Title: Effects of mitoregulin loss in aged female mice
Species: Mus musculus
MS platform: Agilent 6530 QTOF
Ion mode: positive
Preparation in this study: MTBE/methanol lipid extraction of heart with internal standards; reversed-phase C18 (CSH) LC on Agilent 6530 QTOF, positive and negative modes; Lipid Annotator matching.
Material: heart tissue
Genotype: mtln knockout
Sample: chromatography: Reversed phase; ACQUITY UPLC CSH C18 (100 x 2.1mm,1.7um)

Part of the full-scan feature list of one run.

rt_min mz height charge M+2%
14.34 825.768 1.5e5 - -
14.35 850.779 2.0e6 1 19
14.37 876.795 4.7e6 1 20
14.37 946.873 5.3e5 1 22
14.37 960.886 2.9e5 1 20
14.37 879.026 4.9e4 - -
14.38 932.851 5.0e4 - -
14.39 902.810 5.2e6 1 22
14.39 958.867 4.7e4 1 -
14.42 928.825 1.1e6 1 24
14.42 972.887 5.4e5 1 23
14.42 986.902 3.0e5 1 22
14.44 908.792 9.7e4 1 -
14.45 369.354 8.7e4 1 4
14.49 952.841 1.7e5 1 -
14.49 978.858 1.3e5 1 -
14.49 1004.873 4.8e4 1 -
14.50 864.808 1.1e5 1 19
14.50 934.854 3.5e4 1 -
14.51 890.824 2.6e5 1 19
14.51 860.812 6.2e4 1 18
14.51 834.795 4.0e4 1 18
14.53 916.840 2.4e5 1 22
14.54 980.870 1.0e5 1 -
14.54 942.853 5.4e4 1 -
14.55 886.826 4.2e4 1 -
14.57 936.853 8.8e4 1 -
14.58 910.815 7.8e4 1 -
14.60 852.806 2.3e5 1 15
14.60 922.881 4.3e4 1 24
14.60 883.777 3.6e4 1 21
14.61 904.839 2.2e6 1 23
14.61 878.823 1.3e6 1 20
14.61 974.917 3.2e5 1 22
14.61 988.931 2.3e5 1 24
14.61 948.900 2.1e5 1 21
14.61 962.910 1.7e5 1 21
14.61 909.795 6.5e4 - -
14.62 930.856 1.0e6 1 24
14.62 1000.932 1.2e5 1 -
14.62 1014.947 8.8e4 1 -
14.63 956.872 3.8e5 1 23
14.63 1026.949 3.5e4 1 -
14.63 935.822 3.2e4 - -
14.64 982.890 1.2e5 1 23
14.64 912.840 3.3e4 1 -
14.67 1006.891 6.9e4 1 -
14.67 1032.907 3.3e4 1 -
14.68 892.845 5.4e4 1 27
14.68 836.817 5.1e4 1 19
14.69 862.834 1.1e5 1 18
14.69 918.861 9.6e4 1 28
14.70 888.849 7.5e4 1 -
14.70 944.876 7.0e4 1 -
14.70 1008.909 4.4e4 1 -
14.70 970.890 4.3e4 1 -
14.70 946.905 3.2e4 1 -
14.71 914.862 3.3e4 1 -
14.73 964.885 8.2e4 1 -
14.74 939.864 3.0e4 - -
14.75 932.874 3.9e5 - -
14.75 906.857 2.9e5 1 19
14.75 880.839 7.2e4 1 20
14.75 1016.959 6.8e4 1 27
14.75 990.936 6.6e4 1 34
14.75 1002.950 6.6e4 1 27
14.75 976.934 5.5e4 1 24
14.76 958.890 3.5e5 - -
14.76 984.905 2.1e5 - -
14.76 1028.965 6.5e4 1 -
14.76 1042.980 5.4e4 1 -
14.76 1054.981 3.0e4 1 -
14.77 966.891 4.0e4 1 -
14.77 940.875 3.1e4 1 -
14.80 317.146 5.0e4 - -
14.80 303.130 4.0e4 1 -
14.81 864.843 5.2e4 1 -
14.81 972.903 3.7e4 1 -
14.81 946.887 3.4e4 1 -
14.82 890.859 5.8e4 1 -
14.82 916.874 5.6e4 1 24
14.84 992.911 3.4e4 1 55
14.86 986.920 1.4e5 1 -
14.86 960.904 1.3e5 1 23
14.86 934.891 5.4e4 1 25
14.86 1012.936 3.3e4 - -
14.86 1056.994 2.9e4 1 -
14.89 1127.066 5.3e4 1 37
14.90 918.888 3.7e4 1 -
14.90 892.872 3.4e4 1 25
14.92 944.903 3.7e4 1 -
15.00 1197.129 1.8e5 - -
15.18 1331.257 2.1e5 1 52
17.59 116.144 8.2e5 1 -
17.60 102.128 2.8e6 1 -
17.60 130.159 9.4e4 1 -
